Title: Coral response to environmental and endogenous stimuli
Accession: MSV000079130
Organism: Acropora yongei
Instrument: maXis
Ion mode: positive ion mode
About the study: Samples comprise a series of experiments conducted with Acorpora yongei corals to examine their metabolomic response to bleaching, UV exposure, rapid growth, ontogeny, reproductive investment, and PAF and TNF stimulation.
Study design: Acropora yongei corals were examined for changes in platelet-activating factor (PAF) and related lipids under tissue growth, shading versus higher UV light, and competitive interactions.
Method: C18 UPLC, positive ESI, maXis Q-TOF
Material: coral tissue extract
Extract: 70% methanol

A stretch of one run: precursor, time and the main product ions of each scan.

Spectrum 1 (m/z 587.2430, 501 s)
144.9241 : 64
301.2187 : 56
306.9518 : 67
423.3355 : 66
482.2269 : 69
485.2032 : 65
515.2629 : 58
527.2073 : 100
543.2366 : 98
568.9606 : 61

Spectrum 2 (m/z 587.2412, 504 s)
209.0848 : 71
241.9037 : 86
266.1106 : 91
279.1918 : 100
353.1551 : 77
389.2053 : 79
401.3003 : 77
454.2076 : 74
516.3827 : 79
555.2339 : 89

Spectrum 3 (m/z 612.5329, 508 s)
129.9867 : 27
155.1089 : 26
165.1204 : 24
195.1771 : 41
239.2373 : 43
297.2028 : 100
298.2096 : 38
356.2894 : 26
377.2449 : 26
610.4993 : 28

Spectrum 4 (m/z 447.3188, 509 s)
104.1047 : 37
128.9473 : 38
155.1015 : 42
160.1309 : 43
312.9246 : 38
378.2738 : 43
382.2983 : 36
383.2648 : 41
384.2698 : 39
415.2782 : 100

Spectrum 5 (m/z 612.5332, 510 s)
123.0368 : 21
125.0984 : 26
135.0028 : 25
144.1031 : 31
195.1699 : 30
196.1775 : 32
239.2344 : 26
267.0951 : 22
297.2045 : 100
298.2081 : 35

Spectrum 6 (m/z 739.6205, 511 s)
135.0034 : 8
181.1021 : 8
184.0694 : 11
242.9293 : 9
307.0940 : 8
379.1647 : 11
381.2408 : 9
381.2965 : 100
382.2974 : 57
432.1548 : 8

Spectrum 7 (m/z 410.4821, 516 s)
109.1022 : 46
123.1321 : 44
125.0943 : 41
139.0011 : 46
150.1268 : 60
162.9417 : 46
186.2227 : 100
214.2566 : 44
242.2945 : 43
285.8931 : 56

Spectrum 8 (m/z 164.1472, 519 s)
117.0708 : 19
121.0859 : 18
129.0646 : 22
134.0964 : 89
135.1026 : 100
136.1073 : 60
146.0926 : 23
148.0839 : 22
149.1188 : 44
164.1454 : 56

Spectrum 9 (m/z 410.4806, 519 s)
143.0867 : 78
150.1252 : 83
181.0911 : 81
186.2181 : 87
198.1155 : 92
229.0715 : 83
279.1281 : 97
295.0904 : 95
321.1450 : 81
353.2255 : 100

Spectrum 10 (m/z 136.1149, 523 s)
93.0614 : 18
104.0545 : 14
106.0669 : 48
107.0718 : 24
118.0621 : 15
120.0810 : 78
121.0886 : 100
122.0930 : 29
134.0951 : 26
136.1146 : 45

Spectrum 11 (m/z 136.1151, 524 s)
103.0479 : 7
106.0651 : 30
108.0819 : 5
117.0607 : 5
119.0740 : 6
120.0806 : 36
121.0881 : 100
122.0940 : 13
134.0939 : 18
136.1117 : 43

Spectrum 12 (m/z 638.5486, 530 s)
139.1111 : 36
165.1589 : 33
175.1497 : 37
227.9469 : 29
295.1894 : 100
304.8975 : 29
382.2521 : 30
458.8427 : 30
462.2552 : 29
507.9293 : 28

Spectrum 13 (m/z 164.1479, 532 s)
105.0615 : 14
106.9034 : 12
120.0805 : 53
121.0851 : 42
132.0851 : 17
134.0953 : 100
135.1044 : 86
136.1084 : 13
148.1109 : 19
149.1190 : 46

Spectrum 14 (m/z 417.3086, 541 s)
129.9848 : 6
179.1410 : 10
270.2699 : 6
273.2193 : 5
363.2899 : 16
364.3018 : 15
385.0166 : 5
385.2718 : 100
386.2763 : 29
387.2824 : 14

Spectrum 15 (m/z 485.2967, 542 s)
304.8460 : 18
363.2806 : 15
385.2692 : 48
386.2708 : 29
387.2681 : 14
388.2914 : 14
417.2948 : 100
418.2976 : 23
482.5461 : 12
483.2721 : 20

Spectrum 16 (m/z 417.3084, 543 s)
150.1275 : 6
184.0714 : 7
308.2328 : 7
346.3005 : 7
363.2878 : 16
385.2719 : 100
385.3238 : 7
386.2766 : 40
387.2843 : 12
388.2899 : 9

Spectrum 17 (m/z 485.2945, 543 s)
111.0775 : 21
120.9686 : 16
181.0517 : 18
226.9509 : 14
363.3526 : 17
385.2745 : 27
386.2711 : 20
387.2853 : 19
417.2995 : 100
418.3104 : 31

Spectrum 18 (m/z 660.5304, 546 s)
226.9540 : 14
262.2544 : 66
263.2582 : 18
280.2667 : 16
500.4806 : 94
501.4736 : 34
518.4896 : 100
519.4933 : 37
520.4951 : 18
603.4421 : 16

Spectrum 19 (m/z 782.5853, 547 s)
159.9624 : 4
184.0729 : 100
185.0779 : 10
186.0719 : 4
187.0750 : 4
229.0058 : 4
764.5524 : 9
764.7200 : 5
765.5508 : 17
766.5784 : 5

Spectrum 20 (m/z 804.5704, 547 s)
184.0686 : 17
200.9553 : 18
327.9001 : 17
337.9293 : 22
466.8606 : 16
600.8680 : 17
703.5414 : 19
745.4788 : 100
746.4760 : 39
749.4695 : 17

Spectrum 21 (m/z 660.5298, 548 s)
226.9543 : 18
236.9154 : 14
239.2399 : 14
262.2516 : 51
321.1280 : 13
500.4840 : 100
501.4897 : 26
502.4675 : 18
518.4913 : 97
519.4969 : 45

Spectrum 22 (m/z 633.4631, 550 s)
135.1217 : 20
137.0953 : 20
161.1353 : 18
226.9505 : 100
229.1930 : 19
271.2424 : 19
294.1796 : 20
333.2576 : 18
364.1838 : 21
429.3349 : 20

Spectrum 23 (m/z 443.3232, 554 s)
175.1058 : 19
189.0160 : 25
195.1001 : 28
204.0600 : 25
221.1277 : 19
251.1410 : 22
395.3083 : 21
411.2889 : 100
412.2868 : 60
427.1816 : 19

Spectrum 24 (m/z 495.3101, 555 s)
109.1023 : 81
184.0285 : 90
220.9336 : 79
226.9512 : 79
301.1432 : 76
309.1844 : 84
312.0957 : 68
356.1435 : 71
408.2849 : 62
464.4029 : 100

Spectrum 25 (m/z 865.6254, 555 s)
226.9495 : 31
310.9401 : 15
336.9251 : 18
393.2980 : 88
394.3019 : 21
404.9151 : 16
443.3148 : 30
495.2962 : 100
496.2894 : 21
533.3084 : 14

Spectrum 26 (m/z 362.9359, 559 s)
121.1025 : 60
149.0189 : 38
158.9652 : 100
168.9538 : 75
179.1440 : 55
226.9641 : 67
234.9021 : 51
251.0815 : 54
297.1336 : 50
361.3004 : 20

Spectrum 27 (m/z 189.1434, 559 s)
103.9551 : 14
118.9669 : 14
121.0915 : 17
132.0811 : 14
134.0963 : 100
135.1023 : 32
144.0824 : 15
145.0803 : 14
149.1185 : 40
189.1394 : 15

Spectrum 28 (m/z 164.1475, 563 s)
120.0819 : 33
121.0427 : 12
121.0857 : 11
122.0947 : 11
134.0955 : 100
135.1038 : 60
136.1074 : 24
148.1114 : 25
149.1187 : 33
164.1460 : 24

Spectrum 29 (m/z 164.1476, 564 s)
108.0837 : 9
120.0807 : 28
121.0876 : 21
122.0968 : 10
134.0954 : 53
135.1036 : 100
136.1064 : 18
148.1120 : 36
149.1211 : 25
162.1270 : 9

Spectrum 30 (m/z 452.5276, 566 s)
161.1123 : 61
177.0860 : 70
193.0423 : 66
240.1952 : 57
250.1792 : 100
307.1885 : 55
312.2495 : 59
391.2578 : 64
409.2453 : 63
449.2758 : 67

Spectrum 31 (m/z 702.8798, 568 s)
158.9637 : 34
185.1308 : 17
226.9523 : 100
239.1473 : 19
294.9410 : 28
301.2661 : 18
393.1924 : 18
393.2792 : 18
473.2603 : 20
505.8809 : 20

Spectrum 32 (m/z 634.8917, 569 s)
150.1247 : 18
158.9644 : 24
206.9180 : 18
226.9506 : 100
234.1179 : 20
249.1636 : 18
294.9357 : 28
294.9556 : 19
316.8451 : 18
536.4875 : 18

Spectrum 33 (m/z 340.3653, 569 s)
88.0689 : 90
137.0625 : 100
155.1488 : 69
163.1498 : 79
184.9823 : 97
195.0829 : 67
227.1725 : 72
261.0286 : 100
270.3219 : 97
324.1094 : 83

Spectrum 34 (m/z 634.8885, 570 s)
150.1259 : 13
158.9612 : 21
211.1732 : 14
226.9514 : 100
291.1499 : 12
294.9422 : 19
362.9250 : 21
541.1475 : 12
632.5543 : 12
633.3353 : 17

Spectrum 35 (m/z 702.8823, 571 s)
158.9639 : 35
160.0301 : 18
226.9516 : 100
227.9478 : 26
351.1454 : 17
362.9276 : 41
423.8173 : 17
444.8776 : 18
544.4116 : 19
655.4725 : 19

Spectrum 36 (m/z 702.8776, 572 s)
101.0610 : 17
158.9643 : 24
209.1163 : 18
226.9525 : 100
294.9394 : 28
362.9293 : 51
363.9472 : 22
430.9030 : 18
436.8797 : 18
685.3477 : 19

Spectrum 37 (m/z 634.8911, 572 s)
158.9617 : 48
200.9551 : 16
226.9510 : 100
280.8913 : 16
292.2192 : 14
294.9420 : 22
295.9357 : 14
499.6914 : 16
524.5091 : 18
533.0715 : 15

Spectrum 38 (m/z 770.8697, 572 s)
184.0752 : 82
186.0771 : 18
198.1297 : 21
226.9528 : 71
294.9361 : 31
362.9262 : 100
430.9089 : 27
563.8483 : 19
691.4779 : 22
768.5952 : 32

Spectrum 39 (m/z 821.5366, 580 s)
184.0793 : 100
200.9498 : 55
226.9517 : 86
427.1147 : 69
430.3949 : 55
519.2953 : 74
560.3390 : 67
614.4625 : 62
750.4784 : 71
818.5929 : 59

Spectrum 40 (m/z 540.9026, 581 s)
200.9521 : 100
216.9652 : 12
226.9476 : 13
268.9395 : 13
271.0914 : 15
295.1565 : 11
308.1486 : 13
336.9242 : 11
437.2135 : 15
538.5870 : 16

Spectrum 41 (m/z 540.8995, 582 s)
158.9644 : 34
185.8869 : 19
197.9755 : 17
200.9513 : 100
201.9633 : 15
203.0678 : 14
234.0045 : 17
269.8664 : 14
340.9057 : 17
538.5834 : 37

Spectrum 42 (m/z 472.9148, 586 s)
135.0027 : 26
200.9517 : 100
327.1381 : 25
365.1806 : 23
402.2597 : 22
403.2800 : 24
470.2632 : 23
471.2151 : 22
471.2594 : 22
471.3334 : 35

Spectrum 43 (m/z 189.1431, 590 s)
106.9079 : 12
134.0951 : 100
135.0985 : 12
138.0965 : 14
146.0809 : 12
149.1199 : 93
152.1023 : 18
159.0942 : 15
173.1097 : 15
175.1420 : 12

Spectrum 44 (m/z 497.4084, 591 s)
158.9630 : 100
212.9960 : 18
226.9492 : 64
233.1194 : 22
250.9377 : 21
276.9246 : 21
296.1442 : 23
356.1563 : 19
401.1599 : 21
495.3712 : 22

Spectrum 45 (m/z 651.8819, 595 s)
187.0123 : 20
211.0925 : 16
226.9521 : 100
243.9500 : 17
266.1495 : 16
338.9286 : 16
403.2722 : 20
429.2144 : 18
451.8777 : 16
513.2219 : 21

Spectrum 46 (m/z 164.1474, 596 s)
45.9701 : 7
115.0686 : 7
120.0809 : 22
121.0868 : 11
134.0951 : 95
135.1046 : 100
136.1064 : 12
148.1110 : 17
149.1189 : 23
164.1446 : 30

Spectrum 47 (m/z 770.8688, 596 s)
184.0723 : 24
226.9519 : 100
254.9394 : 16
279.0826 : 16
283.1200 : 18
294.9350 : 18
341.1642 : 17
362.9262 : 40
430.9182 : 50
456.8631 : 16

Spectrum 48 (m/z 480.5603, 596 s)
107.9638 : 75
171.0056 : 79
173.0783 : 78
255.1206 : 87
270.3286 : 100
293.1767 : 75
294.1692 : 81
343.1115 : 97
343.2074 : 86
411.1966 : 81

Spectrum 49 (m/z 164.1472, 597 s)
106.0685 : 6
107.0783 : 7
115.0534 : 10
120.0812 : 10
121.0853 : 8
134.0955 : 90
135.1036 : 100
136.1087 : 18
148.1126 : 18
149.1192 : 16

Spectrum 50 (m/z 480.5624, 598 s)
139.0334 : 53
162.9436 : 54
242.9230 : 58
243.2804 : 100
262.1611 : 56
298.8805 : 49
343.2618 : 69
350.9740 : 51
413.2725 : 53
458.2284 : 56

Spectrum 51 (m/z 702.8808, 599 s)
158.9652 : 20
226.9524 : 100
243.9447 : 16
294.9351 : 26
362.9252 : 20
430.9189 : 27
530.8091 : 15
542.7280 : 14
645.5347 : 17
657.7681 : 15

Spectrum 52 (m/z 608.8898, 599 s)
129.9877 : 18
158.9621 : 32
200.9157 : 21
200.9522 : 100
230.9312 : 20
268.9295 : 14
314.0488 : 15
332.2497 : 17
336.9277 : 25
605.4426 : 15

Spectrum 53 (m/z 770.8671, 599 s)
185.0741 : 19
200.9693 : 17
226.9506 : 100
227.9468 : 26
294.9389 : 24
295.9380 : 17
362.9279 : 65
374.2516 : 17
392.8534 : 17
430.9218 : 23

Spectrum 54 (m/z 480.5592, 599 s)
162.9387 : 100
192.9233 : 90
210.1076 : 85
216.9209 : 94
228.2684 : 94
230.9161 : 92
235.1236 : 89
256.3040 : 92
347.1891 : 85
422.2337 : 87

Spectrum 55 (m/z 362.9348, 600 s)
104.9720 : 52
141.1469 : 46
149.0234 : 44
158.9673 : 100
179.1418 : 41
189.1226 : 42
223.0999 : 43
226.9533 : 82
237.1121 : 44
248.2101 : 46

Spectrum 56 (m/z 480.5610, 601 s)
123.0372 : 86
158.9701 : 70
165.0852 : 68
210.0766 : 76
243.9424 : 86
253.8796 : 75
301.2052 : 75
393.1427 : 100
407.2277 : 75
478.2151 : 70

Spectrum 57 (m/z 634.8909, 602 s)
90.9745 : 13
128.9522 : 12
158.9621 : 27
226.9514 : 100
227.9564 : 12
280.8977 : 11
294.9411 : 16
362.9316 : 16
380.9388 : 11
599.3969 : 11

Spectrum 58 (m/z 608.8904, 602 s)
135.0040 : 10
174.9371 : 10
193.1256 : 11
200.9544 : 100
226.9523 : 24
227.9534 : 24
268.9377 : 13
269.8905 : 15
606.3895 : 13
606.4272 : 12

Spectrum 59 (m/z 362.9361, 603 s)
90.9744 : 41
158.9653 : 100
187.1216 : 39
230.0615 : 46
232.0945 : 42
244.1629 : 41
275.1305 : 40
300.8907 : 37
361.1518 : 46
361.2426 : 46

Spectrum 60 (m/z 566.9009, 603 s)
90.9780 : 13
158.9637 : 64
183.1384 : 10
191.0733 : 10
226.9516 : 100
227.9541 : 14
230.9317 : 12
294.9427 : 13
301.0667 : 10
563.8642 : 12

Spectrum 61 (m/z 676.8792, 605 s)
135.0065 : 45
200.9527 : 83
226.9542 : 99
265.9854 : 44
327.0591 : 48
336.9242 : 100
404.9170 : 95
404.9540 : 44
406.9559 : 42
472.8965 : 49

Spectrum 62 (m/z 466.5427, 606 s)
158.9641 : 100
226.9439 : 66
237.1407 : 68
242.2833 : 67
243.0304 : 76
263.0501 : 76
267.1264 : 70
269.1371 : 64
330.2526 : 66
342.1593 : 67

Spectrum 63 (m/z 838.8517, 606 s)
226.9525 : 100
227.9635 : 16
294.9427 : 36
296.8872 : 18
310.9060 : 19
362.9266 : 50
430.9188 : 43
498.8956 : 20
565.8157 : 18
701.4943 : 19

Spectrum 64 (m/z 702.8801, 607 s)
158.9626 : 17
226.9497 : 100
227.9564 : 14
294.1728 : 14
294.9384 : 28
301.2015 : 15
362.9298 : 36
430.8374 : 14
498.8971 : 17
666.4652 : 19

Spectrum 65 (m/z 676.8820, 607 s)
200.9513 : 100
226.9541 : 21
227.9518 : 16
266.9658 : 15
268.9396 : 16
303.8982 : 15
336.9311 : 66
407.3158 : 15
407.8462 : 15
674.5508 : 16

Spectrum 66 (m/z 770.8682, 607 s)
158.9683 : 19
226.9538 : 100
274.8731 : 12
294.9395 : 29
325.1641 : 14
362.9290 : 20
363.9381 : 13
430.9164 : 27
432.9108 : 12
644.9702 : 12

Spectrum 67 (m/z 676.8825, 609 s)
133.9814 : 19
175.9547 : 19
200.9521 : 100
226.9531 : 28
232.1371 : 18
250.1955 : 17
265.8711 : 18
270.9781 : 24
336.9239 : 58
393.2971 : 19

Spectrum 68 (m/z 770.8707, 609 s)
184.0766 : 31
226.9523 : 100
252.0910 : 19
294.9402 : 85
323.1493 : 22
360.8759 : 19
362.9255 : 56
363.9333 : 29
430.9132 : 19
700.4794 : 21

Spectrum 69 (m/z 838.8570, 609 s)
158.9634 : 24
216.9186 : 26
226.9510 : 77
294.9403 : 38
362.9278 : 65
374.3873 : 15
393.2965 : 52
430.9165 : 100
657.6066 : 15
769.4731 : 15

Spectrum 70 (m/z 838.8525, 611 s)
226.9520 : 100
294.9438 : 44
362.9265 : 91
363.9351 : 26
393.2905 : 36
420.8667 : 23
430.9121 : 79
431.9305 : 29
498.9001 : 48
499.9000 : 22

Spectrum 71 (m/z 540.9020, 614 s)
96.9248 : 24
132.9877 : 19
158.9607 : 35
184.8938 : 21
197.9731 : 17
200.9535 : 100
222.8912 : 17
226.9495 : 20
238.0808 : 17
288.8916 : 18

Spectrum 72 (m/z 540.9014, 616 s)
129.9886 : 18
135.0003 : 14
165.1638 : 14
200.9520 : 100
201.9464 : 15
226.9560 : 17
295.1761 : 16
483.3358 : 15
537.5740 : 14
538.5845 : 39

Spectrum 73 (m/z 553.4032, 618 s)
200.9586 : 17
201.0489 : 21
207.1045 : 23
263.1869 : 20
312.1657 : 24
313.1832 : 100
314.1884 : 31
315.1652 : 24
488.3694 : 23
550.6428 : 34

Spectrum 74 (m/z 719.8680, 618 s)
226.9508 : 100
243.9410 : 55
244.9723 : 17
257.0796 : 19
294.9378 : 18
306.9067 : 20
310.9433 : 23
379.9272 : 21
380.9662 : 19
468.8692 : 18

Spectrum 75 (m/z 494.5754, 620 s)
218.9191 : 62
242.2913 : 66
243.2898 : 100
244.8413 : 72
282.9125 : 70
291.1595 : 70
434.2809 : 68
449.2806 : 61
492.5435 : 70
492.6576 : 65

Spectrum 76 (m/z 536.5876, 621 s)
158.9731 : 90
200.9509 : 89
209.0766 : 100
263.1553 : 94
265.1089 : 89
300.8837 : 79
397.1814 : 86
408.7890 : 84
426.7984 : 97
500.2980 : 76

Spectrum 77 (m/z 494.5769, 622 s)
158.9677 : 100
159.0053 : 91
168.0648 : 83
204.9565 : 80
210.9921 : 97
274.7975 : 85
285.8058 : 79
293.2011 : 85
380.8538 : 80
414.3958 : 76

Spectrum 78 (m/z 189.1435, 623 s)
134.0964 : 100
134.1221 : 13
135.0976 : 12
145.0856 : 13
146.0953 : 26
149.1209 : 61
150.1251 : 12
150.1652 : 12
172.1191 : 11
189.1432 : 18

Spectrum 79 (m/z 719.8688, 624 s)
174.9479 : 40
226.9511 : 100
243.9435 : 29
294.9565 : 24
336.9199 : 29
362.9214 : 26
393.3049 : 20
402.9262 : 29
445.0143 : 22
449.9146 : 21

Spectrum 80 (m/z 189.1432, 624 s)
116.0632 : 13
118.9692 : 22
134.0958 : 88
135.1006 : 19
145.0794 : 14
149.1178 : 100
150.1229 : 19
160.1110 : 16
162.1291 : 12
173.1021 : 23

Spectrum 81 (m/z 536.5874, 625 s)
129.9866 : 100
140.9549 : 43
161.0236 : 61
221.1769 : 49
249.1159 : 48
260.1253 : 56
403.1758 : 43
437.2291 : 44
477.2908 : 42
498.3798 : 43

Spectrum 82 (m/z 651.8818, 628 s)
158.9643 : 30
174.9420 : 18
200.9517 : 15
226.9529 : 100
243.9413 : 18
310.9370 : 18
378.9227 : 16
495.2910 : 16
572.4805 : 16
649.4298 : 27

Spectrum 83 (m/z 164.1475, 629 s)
106.0634 : 14
120.0795 : 13
121.0876 : 11
134.0964 : 65
135.1048 : 100
136.1080 : 16
147.0864 : 9
148.1130 : 18
149.1202 : 21
150.1250 : 10

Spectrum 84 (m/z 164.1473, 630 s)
94.0659 : 7
107.0689 : 8
120.0808 : 24
121.0850 : 12
134.0962 : 83
135.1035 : 100
136.1080 : 11
148.1098 : 20
149.1214 : 37
150.1239 : 8

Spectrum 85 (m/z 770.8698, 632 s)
158.9626 : 31
226.9536 : 100
294.9412 : 33
308.9877 : 14
322.9640 : 12
362.9271 : 71
381.1638 : 13
430.9128 : 39
571.8215 : 12
617.7823 : 13

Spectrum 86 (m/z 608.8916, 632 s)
114.0950 : 12
135.0047 : 12
158.9648 : 11
200.9515 : 100
268.9353 : 18
270.9757 : 11
294.9205 : 12
336.9286 : 25
337.8565 : 17
457.3438 : 13

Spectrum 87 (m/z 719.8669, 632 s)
158.9624 : 25
159.9701 : 17
226.9515 : 100
227.9541 : 25
244.9782 : 16
252.9667 : 17
294.9342 : 18
311.9286 : 25
379.9169 : 18
382.3069 : 22

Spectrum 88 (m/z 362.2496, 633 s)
107.0887 : 33
158.9645 : 93
160.1162 : 31
179.1340 : 33
226.9485 : 100
230.0634 : 33
232.0580 : 29
240.0494 : 37
261.1477 : 34
304.1616 : 31

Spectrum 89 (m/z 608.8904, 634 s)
135.0013 : 29
185.8868 : 16
197.9726 : 18
199.1308 : 15
200.9522 : 100
201.9549 : 17
336.9332 : 27
337.8698 : 16
362.9262 : 16
385.0421 : 22

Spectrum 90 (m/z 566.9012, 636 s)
99.0443 : 7
157.9621 : 8
158.9634 : 57
226.9500 : 100
227.9553 : 7
230.9155 : 9
235.0895 : 8
276.2593 : 8
294.9399 : 13
413.8668 : 7

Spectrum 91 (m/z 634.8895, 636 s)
158.9604 : 14
226.9505 : 100
227.9519 : 11
239.9385 : 8
253.0037 : 7
294.9419 : 17
349.2494 : 7
362.9181 : 13
363.2105 : 7
559.5270 : 8

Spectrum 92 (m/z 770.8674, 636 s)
158.9639 : 21
226.9496 : 100
227.9673 : 8
237.1537 : 8
294.9390 : 26
295.9319 : 10
362.9294 : 20
430.9123 : 16
432.9073 : 10
498.8955 : 13

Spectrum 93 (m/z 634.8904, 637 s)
158.9641 : 35
159.9620 : 9
220.1006 : 8
226.9510 : 100
228.9600 : 8
242.9226 : 8
276.1601 : 7
294.9358 : 26
362.9254 : 8
430.9119 : 12

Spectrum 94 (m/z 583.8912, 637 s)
158.9629 : 15
159.9670 : 15
226.9490 : 100
227.9431 : 15
243.9366 : 23
411.1264 : 19
445.3726 : 16
525.2881 : 17
526.3057 : 16
583.8942 : 18

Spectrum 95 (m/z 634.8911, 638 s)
158.9627 : 18
226.9497 : 100
227.9560 : 9
228.9611 : 6
294.9353 : 12
296.8865 : 6
353.9048 : 7
362.9249 : 11
395.0510 : 7
558.4753 : 6

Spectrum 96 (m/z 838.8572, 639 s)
175.0855 : 21
226.9498 : 80
362.9250 : 100
420.8960 : 17
430.9101 : 93
472.8896 : 16
498.9033 : 31
500.8927 : 16
573.9413 : 16
640.7156 : 15

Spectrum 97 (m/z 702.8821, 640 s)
158.9828 : 22
176.9976 : 8
226.9772 : 100
294.9703 : 12
339.2241 : 10
352.9338 : 8
362.9723 : 19
430.9579 : 10
459.0444 : 8
614.6803 : 9

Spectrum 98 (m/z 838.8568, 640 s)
226.9775 : 84
294.9702 : 27
347.2475 : 20
362.9687 : 100
430.9592 : 87
431.9626 : 20
436.9136 : 22
451.9339 : 21
498.9511 : 34
633.2886 : 23

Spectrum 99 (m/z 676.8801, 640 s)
158.9774 : 12
197.9945 : 12
200.9742 : 100
226.9785 : 15
268.9693 : 23
271.0079 : 30
311.0342 : 12
336.9618 : 39
362.9687 : 12
404.9549 : 16

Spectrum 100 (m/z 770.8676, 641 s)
226.9751 : 96
286.9926 : 17
294.9748 : 23
362.9687 : 93
430.9638 : 100
489.9379 : 16
498.9546 : 34
566.9561 : 22
567.9540 : 15
702.8348 : 16
